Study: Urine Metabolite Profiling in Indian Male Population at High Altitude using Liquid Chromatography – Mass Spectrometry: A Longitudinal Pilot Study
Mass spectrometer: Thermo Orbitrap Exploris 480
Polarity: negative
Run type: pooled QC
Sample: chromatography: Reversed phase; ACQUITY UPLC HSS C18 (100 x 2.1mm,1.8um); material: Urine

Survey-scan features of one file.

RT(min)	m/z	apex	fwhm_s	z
6.28	453.138	3.5e6	5	-
6.29	430.116	6.8e6	5	1
6.29	615.275	5.6e6	4	1
6.29	358.197	4.9e6	3	-
6.29	232.027	3.2e6	5	-
6.31	347.133	1.7e7	5	1
6.31	399.164	1.1e7	5	1
6.31	217.017	9.7e6	6	-
6.31	199.804	7.1e6	9	-
6.31	587.178	6.5e6	5	1
6.31	483.185	5.1e6	5	-
6.31	601.157	4.2e6	4	1
6.31	417.138	4.2e6	5	-
6.31	273.006	3.8e6	6	-
6.31	171.102	3.3e6	17	-
6.31	627.173	3.3e6	8	-
6.31	391.142	2.1e6	11	-
6.31	435.058	2.1e6	6	-
6.33	197.807	1.2e7	10	-
6.33	195.810	1.0e7	8	-
6.33	397.112	8.4e6	7	1
6.33	408.132	7.3e6	4	-
6.33	192.066	5.2e6	3	-
6.33	335.170	4.7e6	9	-
6.33	364.131	4.6e6	9	-
6.33	415.123	3.9e6	7	-
6.33	282.134	3.4e6	5	-
6.33	463.180	3.2e6	6	-
6.33	609.183	2.7e6	8	-
6.33	370.059	2.7e6	3	-
6.33	596.144	2.6e6	8	-
6.33	298.001	2.6e6	5	-
6.33	617.152	2.3e6	5	-
6.33	316.175	2.3e6	6	-
6.34	547.147	1.7e7	5	-
6.34	206.081	1.3e7	5	-
6.34	246.076	1.3e7	4	-
6.34	343.138	1.1e7	5	-
6.34	335.133	9.6e6	6	-
6.34	256.118	7.9e6	5	-
6.34	209.081	7.3e6	4	-
6.34	283.118	6.3e6	7	-
6.34	328.085	5.1e6	5	-
6.34	164.071	4.0e6	5	-
6.34	441.157	3.6e6	4	-
6.34	523.147	2.3e6	5	-
6.34	376.142	2.1e6	10	-
6.34	320.152	2.0e6	9	-
6.34	422.173	1.9e6	7	-
6.36	261.133	1.4e7	8	-
6.36	285.133	1.1e7	6	1
6.36	379.195	5.1e6	9	-
6.36	719.274	4.9e6	4	-
6.36	372.147	3.8e6	5	-
6.36	313.092	3.6e6	4	-
6.36	423.185	3.3e6	8	-
6.36	557.131	3.1e6	6	-
6.36	451.217	3.1e6	4	-
6.36	139.076	2.8e6	4	-
6.36	308.116	2.8e6	10	-
6.36	443.118	2.4e6	5	-
6.36	647.163	2.1e6	10	-
6.36	591.209	2.0e6	7	-
6.36	319.139	1.9e6	7	-
6.38	367.222	1.2e7	4	-
6.38	403.196	1.1e7	6	1
6.38	372.111	4.6e6	4	-
6.38	304.121	4.5e6	5	-
6.38	507.188	4.3e6	4	-
6.38	353.086	4.1e6	5	-
6.38	385.112	3.7e6	6	-
6.38	148.076	3.6e6	4	-
6.38	721.290	3.6e6	4	-
6.38	455.146	2.0e6	7	-
6.39	233.012	1.7e7	5	1
6.39	345.118	1.6e7	5	1
6.39	557.258	1.2e7	4	1
6.39	582.171	1.1e7	4	1
6.39	229.107	1.1e7	5	-
6.39	421.170	9.8e6	10	-
6.39	548.215	6.8e6	3	-
6.39	246.991	5.0e6	6	-
6.39	183.102	5.0e6	6	-
6.39	535.180	3.9e6	7	-
6.39	259.063	3.2e6	5	-
6.39	433.170	3.0e6	25	-
6.39	277.107	1.9e6	4	-
6.41	393.175	5.8e6	8	-
6.41	123.081	5.1e6	5	-
6.41	353.123	4.5e6	6	-
6.41	469.217	3.9e6	9	-
6.41	275.149	3.2e6	5	-
6.41	430.189	2.8e6	5	-
6.43	287.149	1.6e7	11	-
6.43	465.196	1.3e7	7	1
6.43	259.118	1.0e7	6	-
6.43	435.185	8.1e6	6	1
6.43	203.128	7.4e6	5	-
6.43	330.100	4.7e6	9	-
6.43	419.108	4.0e6	7	-
6.43	739.301	3.5e6	4	-
6.43	331.121	3.3e6	5	-
6.43	368.079	3.3e6	11	-
6.43	395.097	2.6e6	23	-
6.43	823.357	2.5e6	4	-
6.44	445.170	1.7e7	11	1
6.44	459.149	1.7e7	8	-
6.44	755.295	1.5e7	4	-
6.44	753.279	1.1e7	4	-
6.44	563.142	1.0e7	5	-
6.44	443.154	6.1e6	13	1
6.44	389.126	6.1e6	9	-
6.44	281.138	5.5e6	5	-
6.44	257.102	5.0e6	6	-
6.44	164.035	4.4e6	5	-
6.44	807.362	3.5e6	6	-
6.44	244.118	3.2e6	4	-
6.44	561.126	2.8e6	4	-
6.44	489.138	2.3e6	4	-
6.44	805.311	2.0e6	7	-
6.44	809.342	1.9e6	11	-
6.44	807.326	1.9e6	7	-
6.46	415.032	1.7e7	6	1
6.46	255.123	1.1e7	5	-
6.46	273.133	1.1e7	5	-
6.46	401.180	1.0e7	17	1
6.46	342.154	5.7e6	4	-
6.46	386.126	5.1e6	6	-
6.46	360.111	4.0e6	4	-
6.46	303.090	2.9e6	6	-
6.46	145.061	2.3e6	7	-
6.46	737.284	2.0e6	4	-
6.46	819.326	2.0e6	5	-
6.46	451.099	2.0e6	6	-
6.46	803.331	2.0e6	23	-
6.48	615.136	1.3e7	7	1
6.48	585.126	1.3e7	6	1
6.48	361.058	9.4e6	6	-
6.48	248.092	8.5e6	5	-
6.48	427.159	7.4e6	15	-
6.48	355.102	7.2e6	7	-
6.48	394.095	3.4e6	5	-
6.48	439.105	3.0e6	4	-
6.48	311.076	2.5e6	5	-
6.48	183.066	2.2e6	7	-
6.48	815.295	2.0e6	5	-
6.48	380.173	2.0e6	6	-
6.48	283.027	1.9e6	5	-
6.50	349.149	1.2e7	5	1
6.50	343.138	1.0e7	8	1
6.50	262.111	7.4e6	6	-
6.50	549.166	6.1e6	6	-
6.50	390.158	4.9e6	6	-
6.50	251.012	4.7e6	5	-
6.50	383.097	4.3e6	14	-
6.50	357.154	3.9e6	25	-
6.50	244.126	3.5e6	6	-
6.50	588.246	3.1e6	4	-
6.50	320.116	2.6e6	15	-
6.50	306.994	2.3e6	4	-
6.50	401.107	2.1e6	7	-
6.51	329.123	1.6e7	5	1
6.51	236.092	1.6e7	5	-
6.51	472.235	1.3e7	4	-
6.51	332.116	8.0e6	5	-
6.51	457.170	8.0e6	9	1
6.51	405.048	7.9e6	6	-
6.51	279.053	7.2e6	4	-
6.51	257.048	7.1e6	9	-
6.51	491.192	6.6e6	6	1
6.51	334.132	5.6e6	6	-
6.51	346.131	5.3e6	8	-
6.51	405.121	5.3e6	6	-
6.51	309.100	5.0e6	5	-
6.51	253.143	2.7e6	8	-
6.53	195.065	1.7e7	5	-
6.53	229.017	1.6e7	9	-
6.53	394.152	6.5e6	5	-
6.53	370.131	6.3e6	5	-
6.53	474.251	5.9e6	4	-
6.53	362.163	5.0e6	6	-
6.53	384.111	4.6e6	4	-
6.53	127.076	4.0e6	6	-
6.53	381.117	3.8e6	26	-
6.53	368.170	3.7e6	4	-
6.53	627.173	3.6e6	8	-
6.53	351.107	2.7e6	11	-
6.53	371.133	2.6e6	11	-
6.53	301.164	1.9e6	23	-
6.55	303.097	1.5e7	4	-
6.55	453.175	6.5e6	4	-
6.55	243.032	4.3e6	6	-
6.55	165.055	3.9e6	5	-
6.55	344.116	3.5e6	16	-
6.55	297.006	3.3e6	4	-
6.55	319.130	3.1e6	4	-
6.55	506.222	2.8e6	5	-
6.55	637.215	2.7e6	6	-
6.55	265.084	2.5e6	5	-
6.55	425.089	2.2e6	4	-
